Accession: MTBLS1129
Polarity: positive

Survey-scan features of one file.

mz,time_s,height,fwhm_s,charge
290.944,106,1.3e4,53,-
134.117,106,1.9e4,8,-
275.987,106,3.2e3,16,-
325.919,106,3.0e3,22,-
293.074,106,3.4e3,3,-
137.045,107,6.0e3,4,-
275.073,107,4.6e3,4,-
291.049,107,3.3e3,2,-
250.080,107,3.2e3,7,-
920.271,107,4.2e3,3,2
282.903,107,2.5e3,3,-
258.130,107,2.5e3,7,-
920.278,108,5.1e3,3,2
231.907,108,3.9e3,3,-
257.975,109,1.2e4,6,-
272.933,109,4.9e3,28,-
239.966,109,4.7e3,17,-
255.000,109,3.8e3,2,-
271.913,109,2.7e3,3,-
241.995,109,2.6e3,3,-
275.987,110,2.9e3,3,-
282.903,110,2.5e3,2,-
246.206,110,4.8e3,2,-
307.121,111,3.6e3,2,-
254.997,111,3.2e3,2,-
218.974,111,2.7e3,9,-
630.082,112,7.2e3,2,1
355.036,112,6.1e3,3,2
653.105,112,3.8e3,3,-
173.929,112,2.4e3,59,-
346.033,112,7.1e3,2,2
327.059,112,6.8e3,2,2
542.067,112,5.8e3,2,1
112.050,112,4.9e3,3,-
668.029,112,3.3e3,2,-
334.519,112,2.8e3,2,-
338.047,112,2.3e3,2,-
216.086,112,2.3e3,2,-
231.907,113,3.2e3,2,-
153.039,113,9.4e3,2,-
152.056,113,8.1e3,8,-
354.030,113,3.4e3,2,2
669.105,113,3.3e3,2,1
255.000,113,2.9e3,6,-
252.107,113,2.6e3,12,-
479.580,113,5.6e3,2,2
307.064,113,4.3e3,2,-
236.992,113,3.3e3,10,-
124.086,113,2.7e3,9,-
698.731,113,2.4e3,3,-
286.144,114,1.3e4,2,-
631.802,114,1.1e4,3,1
356.385,114,3.1e3,3,-
247.167,114,3.1e3,7,-
498.553,114,3.0e3,2,2
347.378,114,2.5e3,3,-
992.295,114,2.5e3,4,2
360.967,114,2.5e3,3,-
614.774,114,5.8e3,3,-
658.741,114,3.1e3,2,-
254.161,114,2.5e3,2,-
636.757,114,9.9e3,2,1
654.095,114,3.7e3,3,1
779.854,114,3.2e3,2,1
118.064,114,1.8e4,2,-
369.110,114,1.5e4,3,1
267.029,114,1.2e4,3,-
333.991,114,1.2e4,3,1
310.176,114,6.9e3,6,1
188.068,114,6.3e3,1,-
302.004,114,6.1e3,2,-
234.059,114,6.0e3,3,1
77.039,114,3.9e3,3,-
352.002,114,3.9e3,3,-
245.061,114,3.8e3,2,-
377.050,114,2.3e3,3,1
95.049,115,2.1e4,3,1
149.059,115,1.6e4,2,1
102.046,115,7.1e3,2,-
91.053,115,6.8e3,3,1
204.036,115,6.6e3,2,-
119.071,115,6.2e3,2,-
453.064,115,4.6e3,2,1
93.070,115,4.6e3,2,-
272.021,115,4.1e3,3,-
339.067,115,4.0e3,4,-
391.096,115,3.1e3,2,-
572.135,115,3.1e3,2,-
210.051,115,2.9e3,2,-
393.027,115,2.5e3,3,-
491.584,115,2.7e3,3,2
439.596,115,2.5e3,2,-
495.167,116,3.3e3,1,-
573.144,116,2.6e3,2,-
462.103,116,2.3e3,2,-
367.147,116,1.5e4,2,1
336.069,116,1.4e4,2,-
236.073,116,6.7e3,36,-
367.151,117,1.4e4,3,1
218.977,117,2.4e3,3,-
257.979,117,1.1e4,3,-
240.102,118,1.1e4,2,1
262.083,118,5.4e3,2,-
258.130,118,3.0e3,12,-
459.599,118,2.4e3,2,2
263.596,118,1.6e4,2,2
136.061,118,1.2e4,3,-
526.182,118,2.9e3,2,1
282.569,118,2.4e3,2,-
257.975,119,1.1e4,3,-
574.126,119,4.5e3,2,1
305.085,119,5.2e3,2,-
328.694,119,3.4e3,2,-
241.995,119,2.5e3,6,-
275.987,119,2.4e3,4,-
509.220,119,6.7e3,2,2
520.212,119,4.5e3,2,2
534.213,119,2.8e3,2,2
487.237,120,4.9e3,2,2
364.874,121,5.4e3,3,3
255.000,121,2.8e3,2,-
88.952,121,1.5e4,2,-
280.099,121,8.8e3,2,-
231.908,121,7.2e3,27,-
368.846,121,5.5e3,2,-
77.039,121,5.3e3,2,-
100.112,121,4.7e3,2,-
346.878,121,4.3e3,3,-
185.022,121,1.5e4,136,-
217.104,121,1.0e4,4,-
252.110,121,2.6e3,6,-
239.966,122,6.4e3,7,-
271.916,122,3.5e3,3,-
182.985,122,3.3e3,58,-
272.933,122,6.2e3,9,-
326.143,122,3.6e3,2,-
236.986,122,2.9e3,6,-
275.987,122,2.4e3,2,-
218.974,123,2.8e3,10,-
273.061,123,1.1e4,2,-
137.046,123,6.1e3,2,-
255.598,123,5.1e3,2,-
400.205,124,2.4e3,2,2
177.953,124,3.3e3,88,-
271.916,124,3.4e3,3,-
295.128,125,3.4e3,2,-
236.992,125,3.1e3,6,-
318.166,125,2.4e3,2,2
417.715,125,2.3e3,2,2
272.936,126,6.6e3,3,-
195.122,127,1.5e4,2,-
233.077,127,9.5e3,2,-
217.369,127,7.3e3,1,-
201.131,127,5.7e3,2,-
317.103,127,3.7e3,2,-
150.049,127,3.4e3,2,-
117.039,127,2.3e3,2,-
129.536,127,2.3e3,2,-
138.542,127,2.3e3,2,-
242.097,127,6.2e3,2,-
299.092,127,4.0e3,2,-
218.974,127,2.7e3,8,-
239.969,128,7.0e3,8,-
334.113,128,4.3e3,2,-
357.120,128,2.6e3,1,-
180.089,128,2.3e3,2,-
234.078,129,9.3e3,3,1
188.073,129,4.9e3,2,-
252.074,129,4.6e3,2,-
460.194,129,2.7e3,2,-
218.977,129,2.6e3,3,-
216.083,129,2.4e3,2,-
424.196,129,4.0e3,2,-
257.979,130,1.2e4,13,-
247.128,130,4.0e3,2,-
272.936,130,6.7e3,3,-
431.533,130,5.2e3,2,3
408.883,132,4.3e3,2,3
230.889,132,2.6e3,64,-
118.122,132,7.0e3,23,-
207.112,132,6.6e3,2,1
201.043,132,5.2e3,2,-
126.989,132,4.1e3,83,-
279.092,132,5.4e3,14,-
389.143,133,2.4e3,2,-
417.244,134,1.9e4,2,1
271.916,134,3.9e3,8,-
242.002,134,2.6e3,2,-
258.130,134,2.4e3,10,-
275.111,134,2.4e3,2,-
365.213,134,7.5e3,3,2
297.172,134,2.6e3,2,2
472.757,134,2.3e3,2,2
485.360,135,1.0e4,2,1
239.969,135,7.9e3,7,-
202.014,135,7.2e3,106,-
139.018,135,1.4e4,167,-
420.257,135,2.8e3,2,-
391.227,136,5.3e3,2,3
263.928,136,2.6e3,54,-
275.987,136,2.3e3,8,-
218.974,136,2.7e3,4,-
257.979,136,1.1e4,19,-
271.916,136,3.8e3,3,-
229.152,136,2.5e3,3,-
270.191,136,2.5e3,3,-
433.168,137,3.6e3,2,-
256.954,137,2.6e3,19,-
70.012,137,5.6e3,119,-
241.995,137,2.8e3,5,-
454.740,137,2.6e3,2,-
257.099,137,2.5e3,1,-
271.920,138,3.4e3,3,-
560.768,138,2.6e3,3,2
239.149,138,1.2e4,2,1
201.111,138,6.7e3,2,-
277.107,138,3.7e3,2,-
129.980,138,3.0e3,2,-
136.062,138,1.6e4,5,1
230.141,138,4.4e3,5,-
360.019,138,1.4e4,4,1
320.080,138,5.5e3,4,-
230.138,138,4.0e3,3,-
477.255,138,3.2e3,2,-
353.219,139,3.2e3,4,-
494.007,139,2.5e3,2,2
494.259,139,2.5e3,2,2
126.993,139,3.3e3,3,-
173.930,139,2.7e3,34,-
346.222,140,1.5e4,2,1
302.197,140,2.8e3,4,-
229.155,140,8.6e3,3,-
243.044,140,6.0e3,2,-
302.083,140,5.2e3,3,-
498.266,140,4.0e3,3,-
497.862,140,3.9e3,3,-
391.016,140,2.9e3,2,-
193.521,140,2.5e3,2,-
289.049,141,1.8e4,2,-
159.092,141,1.4e4,2,-
622.326,141,1.3e4,2,-
132.081,141,1.1e4,2,1
117.057,141,1.1e4,2,-
115.054,141,9.9e3,2,-
622.074,141,9.6e3,2,2
227.078,141,8.7e3,2,1
130.065,141,8.6e3,2,-
306.039,141,7.4e3,2,1
373.002,141,7.3e3,2,1
142.065,141,6.4e3,2,-
284.071,141,5.7e3,1,-
498.063,141,5.6e3,2,-
188.318,141,5.4e3,1,-
622.829,141,4.2e3,2,-
447.133,141,3.6e3,2,-
548.940,141,3.5e3,2,3
258.130,141,3.1e3,44,-
160.075,141,2.9e3,2,-
311.033,141,2.8e3,2,-
290.058,141,2.8e3,3,-
586.297,141,2.7e3,3,2
341.012,141,2.7e3,2,-
586.546,141,2.4e3,2,-
631.815,141,3.4e3,2,2
366.185,141,2.3e3,2,3
590.314,142,3.7e3,3,-
640.086,142,2.7e3,2,-
734.306,142,5.6e3,2,1
386.627,143,6.0e3,2,2
234.078,143,5.3e3,2,-
241.995,143,2.5e3,3,-
279.048,143,1.4e4,2,1
441.331,143,9.8e3,2,1
221.169,143,7.5e3,2,2
633.335,143,5.6e3,2,3
236.995,143,2.7e3,2,-
484.988,143,2.5e3,3,-
475.251,143,6.5e3,3,2
475.504,143,6.5e3,2,-
114.091,143,4.0e3,3,-
658.838,143,2.7e3,5,2
484.739,143,2.6e3,2,2
437.261,144,1.7e4,2,2
459.241,144,3.2e3,2,2
456.236,144,2.4e3,2,2
448.251,144,2.3e3,2,2
279.092,145,5.5e3,3,-
282.903,145,3.4e3,2,-
590.053,145,2.6e3,2,2
590.303,145,3.6e3,2,2
261.143,145,6.8e3,2,-
195.963,145,2.4e3,5,-
384.772,146,4.3e3,2,2
718.304,146,2.4e3,2,1
378.632,146,2.3e3,2,-
547.621,146,5.0e3,2,3
129.979,146,2.9e3,4,-
283.175,146,1.4e4,2,-
533.663,146,3.6e3,2,-
145.001,146,3.4e3,45,-
666.829,146,3.4e3,2,2
300.203,146,2.6e3,1,-
533.867,147,4.9e3,2,-
667.080,147,4.6e3,2,2
534.069,147,3.6e3,2,-
686.315,147,3.5e3,3,1
239.969,147,8.6e3,2,-
155.155,147,1.9e4,2,1
236.992,147,3.1e3,6,-
316.212,148,1.2e4,2,-
282.907,148,3.4e3,10,-
201.111,148,3.9e3,1,-
548.285,149,3.4e3,3,-
301.119,149,9.9e3,3,1
279.092,149,6.1e3,5,-
333.882,149,2.6e3,3,-
506.240,149,2.6e3,2,3
424.896,149,2.4e3,2,3
384.772,150,1.6e4,2,2
768.535,150,2.6e3,2,1
426.135,150,2.5e3,2,-
146.029,150,2.3e3,76,-
174.021,150,6.9e3,2,-
268.660,150,6.8e3,2,-
274.965,150,4.2e3,35,-
316.056,151,1.9e4,1,-
88.954,151,1.8e4,2,-
280.099,151,7.5e3,2,-
231.908,151,7.5e3,20,-
88.023,151,7.0e3,1,-
120.080,151,5.8e3,3,-
491.827,151,5.6e3,2,-
368.848,151,5.2e3,2,-
77.040,151,4.6e3,2,-
100.112,151,4.1e3,2,-
458.859,151,3.7e3,2,-
257.975,151,1.1e4,6,-
169.046,151,7.7e3,118,-
585.375,152,1.3e4,2,1
293.191,152,4.0e3,2,-
362.759,152,2.7e3,2,-
540.780,152,2.6e3,2,-
540.530,152,2.3e3,2,2
239.966,152,9.5e3,25,-
218.151,152,6.8e3,83,1
176.554,152,3.6e3,99,-
510.583,152,7.1e3,2,3
249.918,153,2.3e3,7,-
295.127,153,2.3e3,2,-
344.227,153,1.4e4,2,1
130.158,153,3.6e3,8,-
365.157,153,3.0e3,2,-
186.036,153,3.0e3,119,-
327.200,154,1.7e4,2,1
629.395,154,2.3e3,2,-
279.133,154,8.2e3,1,-
147.091,154,5.5e3,3,-
271.916,154,3.5e3,2,-
653.331,155,3.0e3,2,-
260.925,155,2.3e3,38,-
301.076,155,2.3e3,37,-
358.197,155,3.8e3,2,-
472.287,155,3.2e3,3,2
173.929,155,2.8e3,83,-
218.974,156,2.9e3,25,-
246.170,156,8.2e3,3,-
718.929,156,2.7e3,3,-
660.775,156,1.5e4,2,-
770.733,156,1.5e4,2,-
660.629,156,1.3e4,2,-
770.568,156,1.2e4,2,3
661.060,156,1.1e4,3,-
239.969,156,8.7e3,2,-
621.195,156,8.2e3,3,2
578.303,156,8.2e3,2,-
792.078,156,7.2e3,3,-
679.211,156,6.9e3,2,-
661.204,156,6.3e3,3,-
578.429,156,6.3e3,3,-
660.487,156,6.2e3,2,1
924.879,156,5.9e3,2,-
578.181,156,5.7e3,2,2
578.554,156,5.3e3,2,-
678.926,156,5.3e3,3,-
679.353,156,4.9e3,3,-
925.079,156,4.5e3,2,-
770.402,156,4.4e3,2,1
621.072,156,3.7e3,2,-
661.349,156,3.6e3,3,-
594.433,156,3.3e3,2,-
594.310,156,3.1e3,2,-
621.821,156,2.9e3,2,-
391.227,156,2.8e3,2,-
578.052,156,2.6e3,2,-
925.278,156,2.5e3,2,-
791.744,156,2.4e3,2,1
950.488,156,2.3e3,3,-
594.563,156,2.3e3,3,-
827.920,157,1.9e4,2,3
828.424,157,1.9e4,2,-
